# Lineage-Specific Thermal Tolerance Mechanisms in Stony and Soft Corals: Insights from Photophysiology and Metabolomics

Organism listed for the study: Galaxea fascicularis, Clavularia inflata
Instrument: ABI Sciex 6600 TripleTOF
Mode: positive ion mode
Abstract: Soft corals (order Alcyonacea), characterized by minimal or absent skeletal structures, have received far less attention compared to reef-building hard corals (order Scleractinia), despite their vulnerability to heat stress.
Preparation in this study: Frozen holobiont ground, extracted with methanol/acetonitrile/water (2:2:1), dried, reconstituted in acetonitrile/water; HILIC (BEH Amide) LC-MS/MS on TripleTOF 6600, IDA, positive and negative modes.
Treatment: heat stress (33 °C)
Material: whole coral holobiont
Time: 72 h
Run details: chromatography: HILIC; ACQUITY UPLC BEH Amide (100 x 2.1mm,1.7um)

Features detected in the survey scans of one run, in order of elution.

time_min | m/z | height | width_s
6.18 | 684.926 | 1.0e7 | 3
6.18 | 732.848 | 9.3e6 | 5
6.18 | 731.753 | 8.7e6 | 7
6.18 | 702.975 | 8.5e6 | 3
6.18 | 822.782 | 8.2e6 | 4
6.18 | 848.720 | 8.1e6 | 6
6.18 | 856.861 | 7.8e6 | 3
6.18 | 784.737 | 7.4e6 | 7
6.18 | 756.809 | 6.9e6 | 5
6.18 | 699.775 | 6.8e6 | 5
6.18 | 798.820 | 6.4e6 | 5
6.18 | 719.773 | 6.4e6 | 3
6.18 | 808.939 | 6.1e6 | 3
6.18 | 795.739 | 5.7e6 | 7
6.18 | 666.791 | 5.6e6 | 4
6.18 | 859.711 | 5.3e6 | 7
6.18 | 687.796 | 5.1e6 | 3
6.18 | 597.011 | 5.1e6 | 3
6.18 | 806.729 | 4.8e6 | 6
6.18 | 932.702 | 4.7e6 | 7
6.18 | 519.824 | 4.2e6 | 4
6.18 | 707.792 | 4.2e6 | 3
6.18 | 846.743 | 4.1e6 | 5
6.18 | 752.757 | 3.8e6 | 4
6.18 | 728.797 | 3.6e6 | 3
6.18 | 928.745 | 3.5e6 | 4
6.18 | 541.819 | 3.5e6 | 5
6.18 | 866.730 | 3.4e6 | 6
6.18 | 769.799 | 3.3e6 | 3
6.18 | 880.822 | 3.2e6 | 3
6.18 | 784.978 | 3.2e6 | 3
6.18 | 793.763 | 3.1e6 | 4
6.18 | 748.794 | 3.1e6 | 3
6.18 | 466.842 | 3.0e6 | 4
6.18 | 168.099 | 2.9e6 | 4
6.18 | 904.784 | 2.8e6 | 4
6.18 | 964.687 | 2.6e6 | 4
6.18 | 1058.672 | 2.6e6 | 5
6.18 | 863.780 | 2.4e6 | 3
6.18 | 911.705 | 2.3e6 | 6
6.18 | 872.893 | 2.0e6 | 3
6.18 | 679.014 | 1.9e6 | 3
6.18 | 906.762 | 1.9e6 | 5
6.18 | 801.775 | 1.8e6 | 3
6.18 | 931.705 | 1.7e6 | 5
6.18 | 834.762 | 1.6e6 | 3
6.18 | 890.942 | 1.6e6 | 4
6.18 | 1034.712 | 1.6e6 | 5
6.18 | 475.867 | 1.6e6 | 3
6.18 | 516.869 | 1.5e6 | 3
6.18 | 400.903 | 1.4e6 | 5
6.18 | 796.240 | 1.4e6 | 5
6.18 | 639.874 | 1.4e6 | 3
6.18 | 827.241 | 1.4e6 | 5
6.18 | 507.844 | 1.4e6 | 3
6.18 | 772.756 | 1.4e6 | 5
6.18 | 984.684 | 1.4e6 | 3
6.18 | 241.975 | 1.2e6 | 5
6.18 | 598.978 | 1.2e6 | 7
6.18 | 1037.668 | 1.2e6 | 4
6.18 | 836.740 | 1.1e6 | 3
6.18 | 1060.649 | 1.1e6 | 9
6.18 | 382.879 | 1.1e6 | 8
6.18 | 1111.652 | 1.0e6 | 5
6.18 | 868.731 | 1.0e6 | 5
6.18 | 1140.679 | 9.7e5 | 3
6.18 | 1123.632 | 9.7e5 | 7
6.18 | 972.709 | 9.4e5 | 6
6.18 | 424.864 | 9.3e5 | 8
6.18 | 667.293 | 9.2e5 | 4
6.18 | 878.719 | 9.2e5 | 5
6.18 | 882.800 | 8.9e5 | 4
6.19 | 711.757 | 1.2e7 | 7
6.19 | 572.807 | 9.4e6 | 5
6.19 | 646.794 | 7.6e6 | 3
6.19 | 832.900 | 7.4e6 | 3
6.19 | 790.889 | 6.5e6 | 4
6.19 | 147.115 | 5.3e6 | 5
6.19 | 77.969 | 4.8e6 | 7
6.19 | 254.983 | 4.6e6 | 4
6.19 | 499.829 | 4.6e6 | 5
6.19 | 814.851 | 3.9e6 | 5
6.19 | 472.997 | 3.9e6 | 3
6.19 | 593.810 | 3.8e6 | 5
6.19 | 390.994 | 3.6e6 | 5
6.19 | 660.965 | 3.6e6 | 5
6.19 | 766.928 | 3.5e6 | 4
6.19 | 858.722 | 3.4e6 | 3
6.19 | 952.707 | 3.2e6 | 3
6.19 | 886.732 | 3.1e6 | 5
6.19 | 838.811 | 3.1e6 | 5
6.19 | 847.733 | 3.0e6 | 3
6.19 | 914.903 | 2.9e6 | 3
6.19 | 765.241 | 2.7e6 | 4
6.19 | 938.864 | 2.7e6 | 3
6.19 | 626.290 | 2.6e6 | 5
6.19 | 712.259 | 2.5e6 | 7
6.19 | 760.774 | 2.5e6 | 3
6.19 | 862.773 | 2.4e6 | 5
6.19 | 899.726 | 2.4e6 | 3
